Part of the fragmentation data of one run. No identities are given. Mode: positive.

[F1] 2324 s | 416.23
mz[133.086]=9 mz[139.021]=11 mz[195.084]=16 mz[253.035]=12 mz[295.194]=9 mz[301.140]=18 mz[302.144]=47 mz[313.204]=60 mz[314.207]=13 mz[327.220]=12 mz[331.214]=37 mz[333.250]=11 mz[361.092]=11 mz[396.420]=15 mz[401.123]=100 mz[402.126]=30 mz[403.123]=14 mz[414.269]=96

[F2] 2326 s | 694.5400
mz[233.175]=4 mz[301.141]=27 mz[302.144]=5 mz[309.278]=6 mz[311.294]=13 mz[413.266]=100 mz[414.269]=28

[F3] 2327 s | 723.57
mz[199.169]=63 mz[200.173]=6 mz[227.200]=68 mz[228.204]=8 mz[301.141]=28 mz[302.144]=6 mz[413.266]=100 mz[414.269]=34 mz[415.273]=6

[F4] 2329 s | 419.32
mz[149.023]=78 mz[150.027]=7 mz[167.034]=4 mz[313.204]=6 mz[341.267]=5 mz[353.127]=6 mz[402.127]=6 mz[403.122]=5 mz[417.155]=100

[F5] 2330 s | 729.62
mz[233.175]=32 mz[241.001]=16 mz[301.141]=70 mz[309.278]=17 mz[310.310]=17 mz[313.205]=17 mz[335.116]=23 mz[341.267]=32 mz[353.127]=52 mz[393.297]=19 mz[399.251]=31 mz[413.266]=100 mz[414.270]=31 mz[447.293]=16 mz[505.335]=17 mz[563.377]=19 mz[621.417]=19 mz[679.460]=24

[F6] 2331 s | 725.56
mz[200.173]=13 mz[227.200]=100 mz[228.204]=18 mz[301.140]=20 mz[302.144]=12 mz[310.311]=4 mz[413.266]=67 mz[414.269]=66 mz[415.271]=12

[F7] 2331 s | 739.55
mz[227.200]=16 mz[233.174]=23 mz[299.061]=18 mz[301.141]=39 mz[309.278]=9 mz[348.287]=86 mz[349.292]=24 mz[359.028]=12 mz[399.250]=9 mz[413.266]=100 mz[414.270]=13 mz[429.233]=15 mz[447.292]=10 mz[563.380]=12 mz[621.415]=13 mz[679.460]=13 mz[695.437]=10 mz[737.505]=51

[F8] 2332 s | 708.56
mz[199.169]=66 mz[200.172]=10 mz[227.200]=77 mz[228.204]=15 mz[233.174]=8 mz[301.141]=100 mz[302.144]=16 mz[319.224]=5 mz[353.125]=5 mz[399.250]=61 mz[400.253]=16 mz[401.342]=7 mz[413.266]=10 mz[679.457]=4 mz[695.434]=5

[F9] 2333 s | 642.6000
mz[233.174]=5 mz[253.141]=55 mz[254.144]=6 mz[283.263]=8 mz[301.141]=13 mz[332.292]=100 mz[333.295]=32 mz[413.266]=46 mz[414.269]=11 mz[621.421]=6

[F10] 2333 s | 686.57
mz[233.175]=52 mz[285.009]=45 mz[297.240]=53 mz[301.141]=52 mz[309.202]=43 mz[310.311]=40 mz[313.203]=42 mz[353.127]=59 mz[355.070]=54 mz[359.028]=100 mz[376.319]=67 mz[379.280]=80 mz[413.266]=47 mz[447.293]=45 mz[505.334]=43 mz[563.376]=44 mz[621.419]=51 mz[679.460]=63

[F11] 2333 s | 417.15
mz[133.086]=4 mz[149.023]=38 mz[195.084]=3 mz[219.990]=3 mz[295.193]=3 mz[303.146]=4 mz[313.205]=17 mz[314.207]=4 mz[327.220]=4 mz[331.215]=12 mz[333.250]=3 mz[353.127]=6 mz[366.268]=6 mz[401.123]=19 mz[402.127]=6 mz[403.123]=3 mz[415.273]=8 mz[417.155]=100

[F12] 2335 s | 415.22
mz[171.005]=16 mz[189.016]=27 mz[301.141]=84 mz[302.144]=22 mz[313.205]=12 mz[331.214]=9 mz[396.418]=6 mz[401.125]=17 mz[413.266]=100

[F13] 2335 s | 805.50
mz[301.141]=32 mz[302.144]=7 mz[413.266]=100 mz[414.269]=39 mz[415.272]=8

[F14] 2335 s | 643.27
mz[233.175]=5 mz[253.141]=38 mz[254.144]=5 mz[301.141]=9 mz[332.292]=100 mz[333.296]=31 mz[413.266]=30 mz[414.270]=8 mz[641.439]=5

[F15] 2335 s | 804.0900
mz[301.141]=29 mz[302.144]=6 mz[413.266]=100 mz[414.269]=30 mz[415.272]=5

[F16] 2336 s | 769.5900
mz[227.200]=80 mz[228.204]=14 mz[233.175]=5 mz[255.232]=100 mz[256.235]=21 mz[281.172]=7 mz[301.141]=9 mz[379.282]=19 mz[380.284]=4 mz[393.297]=6 mz[413.266]=20 mz[414.269]=6

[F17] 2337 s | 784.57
mz[233.174]=39 mz[279.159]=23 mz[301.141]=24 mz[335.116]=27 mz[353.127]=65 mz[393.297]=100 mz[394.301]=32 mz[413.265]=81 mz[414.269]=21 mz[447.292]=25 mz[505.333]=26 mz[563.377]=23 mz[621.417]=24 mz[637.390]=17 mz[679.460]=31 mz[695.429]=18 mz[737.501]=28 mz[753.475]=19

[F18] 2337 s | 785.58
mz[233.174]=43 mz[279.159]=21 mz[301.141]=24 mz[335.117]=22 mz[353.127]=62 mz[389.251]=18 mz[393.297]=100 mz[394.300]=33 mz[397.328]=36 mz[413.266]=77 mz[414.269]=26 mz[447.291]=24 mz[505.335]=25 mz[563.377]=25 mz[621.416]=26 mz[679.461]=25 mz[695.432]=18 mz[737.501]=28

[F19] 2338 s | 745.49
mz[233.174]=2 mz[301.140]=4 mz[309.279]=1 mz[310.311]=1 mz[329.283]=1 mz[335.117]=1 mz[353.126]=2 mz[359.029]=1 mz[366.268]=4 mz[413.266]=13 mz[414.269]=5 mz[438.289]=2 mz[447.293]=1 mz[563.376]=1 mz[621.416]=1 mz[679.460]=1 mz[737.503]=2 mz[745.486]=100

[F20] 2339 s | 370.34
mz[109.102]=4 mz[111.044]=8 mz[129.055]=12 mz[135.117]=4 mz[268.263]=18 mz[268.978]=13 mz[285.009]=100 mz[286.010]=26 mz[299.061]=9 mz[310.311]=6 mz[355.070]=19 mz[356.070]=7 mz[366.268]=6 mz[368.426]=4

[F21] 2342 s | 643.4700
mz[211.094]=5 mz[233.174]=9 mz[253.141]=100 mz[254.144]=14 mz[301.141]=19 mz[332.292]=63 mz[333.295]=19 mz[413.266]=81 mz[414.269]=24 mz[505.333]=4 mz[563.375]=5 mz[621.418]=5 mz[641.442]=4 mz[641.937]=5

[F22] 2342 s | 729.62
mz[222.991]=19 mz[233.174]=24 mz[241.002]=16 mz[301.141]=23 mz[310.311]=16 mz[313.204]=16 mz[319.011]=21 mz[335.116]=43 mz[339.183]=17 mz[341.267]=36 mz[344.991]=18 mz[353.127]=75 mz[413.266]=100 mz[414.269]=38 mz[457.116]=15 mz[621.421]=25 mz[679.460]=24 mz[695.436]=19

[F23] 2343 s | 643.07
mz[211.094]=6 mz[233.175]=6 mz[253.141]=100 mz[254.144]=14 mz[283.262]=5 mz[301.141]=18 mz[332.292]=53 mz[333.295]=14 mz[413.266]=80 mz[414.269]=22 mz[621.418]=5 mz[641.436]=6

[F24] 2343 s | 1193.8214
mz[149.023]=6 mz[171.005]=11 mz[189.016]=14 mz[301.141]=48 mz[302.144]=8 mz[413.266]=100 mz[414.269]=26

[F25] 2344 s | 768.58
mz[227.200]=100 mz[228.204]=19 mz[255.232]=66 mz[256.234]=8 mz[301.139]=10 mz[335.115]=16 mz[353.127]=17 mz[362.267]=33 mz[364.282]=17 mz[376.318]=84 mz[377.322]=27 mz[378.260]=10 mz[379.280]=34 mz[382.261]=10 mz[413.267]=64 mz[414.267]=16 mz[427.246]=9 mz[443.239]=21

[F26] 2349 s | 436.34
mz[126.128]=4 mz[128.144]=4 mz[149.023]=100 mz[150.027]=11 mz[167.034]=8 mz[227.200]=4

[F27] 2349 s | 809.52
mz[149.023]=80 mz[263.058]=49 mz[306.102]=43 mz[307.100]=41 mz[316.014]=55 mz[317.011]=46 mz[319.011]=100 mz[321.006]=41 mz[324.980]=39 mz[326.980]=35 mz[341.993]=84 mz[342.991]=68 mz[344.990]=81 mz[346.986]=32 mz[350.092]=36 mz[351.090]=32 mz[437.105]=34 mz[457.115]=30

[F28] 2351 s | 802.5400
mz[301.141]=24 mz[335.116]=8 mz[353.127]=11 mz[413.266]=100 mz[414.269]=22 mz[483.132]=4 mz[595.258]=4

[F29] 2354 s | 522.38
mz[149.023]=100 mz[167.034]=9 mz[195.084]=7 mz[227.200]=11 mz[285.093]=8 mz[505.273]=7 mz[520.300]=100

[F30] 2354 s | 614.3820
mz[105.034]=100 mz[149.023]=37 mz[196.974]=20 mz[235.026]=21 mz[249.042]=17 mz[257.010]=17 mz[263.057]=32 mz[267.055]=11 mz[291.088]=14 mz[301.001]=14 mz[319.011]=47 mz[321.006]=22 mz[326.979]=21 mz[337.021]=17 mz[341.993]=16 mz[342.991]=12 mz[344.990]=40 mz[346.986]=18

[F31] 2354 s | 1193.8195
mz[149.023]=15 mz[150.027]=4 mz[171.005]=11 mz[189.016]=15 mz[301.141]=48 mz[302.144]=7 mz[413.266]=100 mz[414.269]=24

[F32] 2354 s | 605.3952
mz[149.023]=20 mz[195.013]=6 mz[197.012]=5 mz[204.980]=4 mz[222.991]=32 mz[241.002]=30 mz[309.137]=7 mz[317.104]=6 mz[335.116]=44 mz[336.119]=10 mz[353.127]=100 mz[354.130]=19 mz[371.007]=10 mz[371.137]=6 mz[447.243]=5 mz[465.252]=5 mz[483.132]=7 mz[595.257]=4

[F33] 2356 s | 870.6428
mz[71.086]=20 mz[149.023]=100 mz[150.027]=8 mz[167.034]=10 mz[175.119]=10 mz[211.977]=5 mz[255.933]=8 mz[256.930]=6 mz[273.943]=7

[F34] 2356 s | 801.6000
mz[301.141]=22 mz[335.116]=11 mz[353.127]=19 mz[371.007]=4 mz[413.266]=100 mz[483.132]=7 mz[595.258]=8 mz[707.382]=5

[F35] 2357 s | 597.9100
mz[149.023]=38 mz[181.034]=30 mz[187.024]=37 mz[199.045]=30 mz[303.071]=16 mz[311.040]=55 mz[311.170]=17 mz[312.042]=20 mz[313.039]=13 mz[329.050]=100 mz[330.053]=32 mz[331.049]=19 mz[337.149]=27 mz[355.029]=36 mz[441.176]=64 mz[442.178]=27 mz[443.175]=14 mz[467.155]=20

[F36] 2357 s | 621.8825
mz[105.034]=10 mz[149.023]=12 mz[165.971]=15 mz[193.966]=68 mz[211.977]=100 mz[212.980]=12 mz[226.008]=18 mz[242.002]=39 mz[244.018]=17 mz[262.102]=12 mz[269.997]=19 mz[285.992]=18 mz[288.008]=10 mz[288.080]=15 mz[306.090]=19 mz[323.094]=31 mz[324.100]=19 mz[338.132]=26

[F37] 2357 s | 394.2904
mz[57.071]=12 mz[71.086]=14 mz[149.023]=100 mz[150.027]=48 mz[151.028]=6

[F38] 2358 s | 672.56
mz[193.966]=6 mz[225.764]=5 mz[227.200]=77 mz[279.160]=18 mz[282.223]=47 mz[283.263]=8 mz[284.295]=100 mz[284.326]=7 mz[301.140]=7 mz[357.069]=6 mz[391.283]=11 mz[402.933]=6 mz[413.266]=73 mz[414.275]=6 mz[429.238]=8 mz[447.347]=10 mz[670.457]=55 mz[670.956]=38

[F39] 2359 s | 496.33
mz[149.023]=100 mz[150.027]=9 mz[167.034]=9 mz[184.073]=8 mz[227.200]=13

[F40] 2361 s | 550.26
mz[165.971]=14 mz[181.966]=13 mz[193.966]=8 mz[211.977]=15 mz[221.961]=100 mz[222.965]=13 mz[239.971]=72 mz[240.974]=8 mz[246.034]=9 mz[248.948]=14 mz[265.949]=10 mz[266.958]=79 mz[267.961]=10 mz[283.961]=16 mz[288.080]=20 mz[311.294]=8 mz[335.116]=7 mz[353.127]=14

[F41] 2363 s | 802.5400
mz[301.141]=21 mz[335.116]=7 mz[353.127]=11 mz[413.266]=100 mz[414.269]=15 mz[595.258]=5

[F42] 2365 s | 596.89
mz[178.018]=18 mz[181.034]=27 mz[187.024]=36 mz[303.071]=16 mz[311.040]=62 mz[311.170]=17 mz[312.042]=17 mz[329.050]=100 mz[330.053]=31 mz[337.149]=33 mz[355.029]=52 mz[356.032]=17 mz[441.175]=76 mz[442.178]=31 mz[443.175]=17 mz[449.274]=23 mz[467.155]=52 mz[468.157]=19

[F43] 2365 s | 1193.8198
mz[149.023]=10 mz[171.005]=11 mz[189.016]=15 mz[301.141]=47 mz[302.144]=8 mz[413.266]=100 mz[414.269]=25

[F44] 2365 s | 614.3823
mz[105.034]=100 mz[149.023]=34 mz[196.974]=17 mz[235.026]=20 mz[247.026]=10 mz[249.043]=18 mz[257.010]=19 mz[263.057]=32 mz[291.089]=15 mz[301.000]=13 mz[319.011]=52 mz[321.006]=20 mz[326.979]=24 mz[337.021]=16 mz[341.993]=16 mz[344.990]=41 mz[346.986]=19 mz[457.116]=10

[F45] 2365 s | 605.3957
mz[87.045]=4 mz[149.023]=40 mz[195.012]=7 mz[197.011]=4 mz[222.992]=30 mz[241.002]=28 mz[317.106]=4 mz[335.116]=49 mz[336.118]=7 mz[353.127]=100 mz[354.132]=14 mz[371.007]=14 mz[563.373]=7 mz[605.388]=35

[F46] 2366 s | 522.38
mz[149.023]=100 mz[150.027]=6 mz[167.034]=8 mz[227.200]=15 mz[311.293]=8 mz[520.300]=26

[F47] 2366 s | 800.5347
mz[149.023]=100 mz[150.027]=14 mz[167.034]=11 mz[222.991]=5 mz[241.002]=4 mz[335.116]=12 mz[353.127]=22 mz[354.131]=5

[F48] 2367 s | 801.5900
mz[222.991]=5 mz[301.141]=21 mz[335.116]=13 mz[353.127]=22 mz[354.130]=4 mz[371.007]=5 mz[413.266]=100 mz[465.251]=4 mz[483.132]=9 mz[595.257]=9 mz[707.382]=5

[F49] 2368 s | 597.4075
mz[149.023]=57 mz[181.034]=36 mz[187.024]=51 mz[199.045]=28 mz[303.071]=17 mz[311.040]=60 mz[311.170]=18 mz[312.042]=19 mz[329.050]=100 mz[330.052]=32 mz[331.050]=19 mz[337.149]=28 mz[355.030]=37 mz[357.208]=15 mz[441.175]=73 mz[442.178]=29 mz[443.174]=15 mz[467.155]=20

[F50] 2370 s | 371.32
mz[111.044]=46 mz[129.055]=61 mz[130.058]=5 mz[147.065]=13 mz[268.263]=9 mz[268.978]=13 mz[285.009]=100 mz[286.010]=26 mz[287.007]=17 mz[299.061]=9 mz[343.081]=5 mz[355.070]=16 mz[356.070]=6 mz[357.067]=4

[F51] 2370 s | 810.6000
mz[128.144]=31 mz[149.023]=100 mz[229.009]=34 mz[249.043]=18 mz[263.058]=30 mz[291.089]=19 mz[306.102]=21 mz[316.014]=26 mz[317.012]=17 mz[319.011]=62 mz[321.007]=29 mz[326.980]=22 mz[341.993]=40 mz[342.992]=27 mz[344.990]=47 mz[346.986]=23 mz[350.092]=19 mz[457.115]=18

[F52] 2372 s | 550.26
mz[165.971]=14 mz[181.966]=16 mz[211.977]=17 mz[221.961]=100 mz[222.965]=13 mz[239.971]=78 mz[240.975]=9 mz[241.002]=10 mz[246.034]=9 mz[248.948]=14 mz[265.951]=10 mz[266.959]=81 mz[267.961]=12 mz[283.961]=16 mz[288.081]=20 mz[311.294]=34 mz[335.116]=16 mz[353.127]=35

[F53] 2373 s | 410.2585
mz[71.086]=17 mz[149.023]=100 mz[150.027]=13 mz[167.034]=7

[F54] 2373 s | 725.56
mz[200.173]=15 mz[227.200]=100 mz[228.204]=19 mz[255.232]=44 mz[256.235]=10 mz[413.266]=8 mz[414.269]=6

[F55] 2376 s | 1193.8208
mz[149.023]=15 mz[150.027]=4 mz[171.005]=11 mz[189.016]=13 mz[301.141]=46 mz[302.144]=7 mz[413.266]=100 mz[414.269]=26

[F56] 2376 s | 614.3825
mz[105.034]=100 mz[149.023]=40 mz[196.974]=21 mz[203.999]=11 mz[235.026]=17 mz[247.027]=13 mz[249.042]=21 mz[257.010]=18 mz[263.058]=33 mz[291.089]=15 mz[301.000]=15 mz[319.011]=51 mz[321.006]=24 mz[326.980]=25 mz[337.021]=15 mz[341.992]=15 mz[344.990]=43 mz[346.986]=19

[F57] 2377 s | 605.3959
mz[149.023]=19 mz[179.001]=4 mz[195.013]=6 mz[197.012]=4 mz[222.991]=29 mz[241.002]=30 mz[309.137]=6 mz[317.104]=6 mz[335.116]=46 mz[336.119]=9 mz[353.127]=100 mz[354.131]=17 mz[371.007]=10 mz[371.137]=6 mz[447.242]=5 mz[465.251]=5 mz[483.133]=7

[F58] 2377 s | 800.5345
mz[149.023]=100 mz[150.027]=13 mz[167.034]=11 mz[222.991]=4 mz[335.116]=9 mz[353.127]=19

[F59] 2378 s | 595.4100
mz[178.018]=16 mz[181.034]=23 mz[187.024]=38 mz[303.071]=16 mz[311.040]=59 mz[311.170]=14 mz[315.147]=25 mz[329.050]=100 mz[333.158]=15 mz[337.149]=33 mz[353.127]=20 mz[355.029]=52 mz[357.208]=19 mz[373.040]=15 mz[423.164]=16 mz[441.175]=82 mz[449.275]=26 mz[467.155]=54

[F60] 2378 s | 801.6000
mz[222.991]=5 mz[301.141]=21 mz[335.116]=17 mz[353.127]=28 mz[354.130]=5 mz[371.007]=6 mz[413.266]=100 mz[447.241]=5 mz[465.252]=4 mz[483.132]=10 mz[577.377]=5 mz[595.258]=10 mz[596.264]=4 mz[707.382]=7

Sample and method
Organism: Theonella swinhoei
MS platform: Q Exactive
Preparation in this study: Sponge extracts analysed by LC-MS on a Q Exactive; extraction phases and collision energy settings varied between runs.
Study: Theonella swinhoei (white chemotype)
